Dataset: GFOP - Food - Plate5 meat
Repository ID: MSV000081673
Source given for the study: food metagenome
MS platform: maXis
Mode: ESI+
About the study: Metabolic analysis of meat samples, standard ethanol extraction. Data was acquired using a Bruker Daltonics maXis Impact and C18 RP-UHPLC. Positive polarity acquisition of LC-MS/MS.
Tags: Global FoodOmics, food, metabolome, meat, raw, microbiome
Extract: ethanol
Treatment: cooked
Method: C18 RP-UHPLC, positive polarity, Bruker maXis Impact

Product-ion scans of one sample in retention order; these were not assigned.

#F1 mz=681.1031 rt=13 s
m/e,Int.
191.076,3
200.043,5
241.130,42
242.133,5
263.113,14
285.093,100
286.094,18
301.067,12
453.136,3
453.188,4
547.064,3
547.120,4
547.198,97
548.202,18
549.197,5
563.169,4

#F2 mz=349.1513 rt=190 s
m/e,Int.
110.070,9
114.066,100
115.069,8
120.082,13
122.062,7
129.102,10
151.083,4
166.065,7
166.086,5
180.113,5
247.155,5
291.142,10

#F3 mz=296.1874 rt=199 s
m/e,Int.
93.058,6
96.070,7
115.053,6
120.081,10
122.098,10
124.080,7
129.101,6
149.071,6
176.145,32
204.138,100
205.142,15
222.142,6
223.151,5
296.186,28

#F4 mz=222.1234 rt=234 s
m/e,Int.
98.095,4
120.079,5
120.994,4
131.001,5
138.065,6
153.091,16
168.114,100
169.115,9
207.101,4
222.122,11

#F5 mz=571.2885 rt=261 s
m/e,Int.
70.066,5
110.071,5
120.081,3
129.103,5
166.061,3
171.115,3
207.124,5
209.098,4
217.133,6
219.087,2
231.097,100
232.101,9
235.119,45
236.122,5
245.129,4
263.131,2
306.158,17
307.156,2
328.179,2
332.144,8
333.060,7
338.163,4
356.171,3
358.211,4
384.170,11
385.056,3
385.174,3
392.203,2
425.229,7
426.232,2
441.244,3
453.224,20
454.229,5
522.277,2
550.277,4
551.284,3

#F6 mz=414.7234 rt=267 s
m/e,Int.
70.067,6
110.070,19
120.082,26
132.104,6
166.061,18
192.079,6
207.124,11
209.100,11
213.118,11
217.132,6
219.092,7
235.121,100
236.122,15
237.099,6
306.156,32
307.157,8
328.164,6
338.165,6
384.166,15
413.222,6

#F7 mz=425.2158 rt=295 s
m/e,Int.
114.067,4
199.095,3
209.075,3
245.138,3
265.108,4
423.196,3
423.234,6
425.216,100

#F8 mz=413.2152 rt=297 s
m/e,Int.
125.101,5
411.201,15
413.215,100

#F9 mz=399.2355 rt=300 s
m/e,Int.
397.223,16
399.237,100

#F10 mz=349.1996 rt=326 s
m/e,Int.
119.086,6
347.182,8
349.199,100

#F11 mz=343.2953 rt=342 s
m/e,Int.
81.071,4
105.071,4
119.086,5
151.109,12
163.073,4
175.072,4
183.138,5
183.173,7
193.087,6
207.134,5
240.234,100
241.235,14

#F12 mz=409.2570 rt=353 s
m/e,Int.
297.171,6
299.156,7
407.242,14
409.259,100
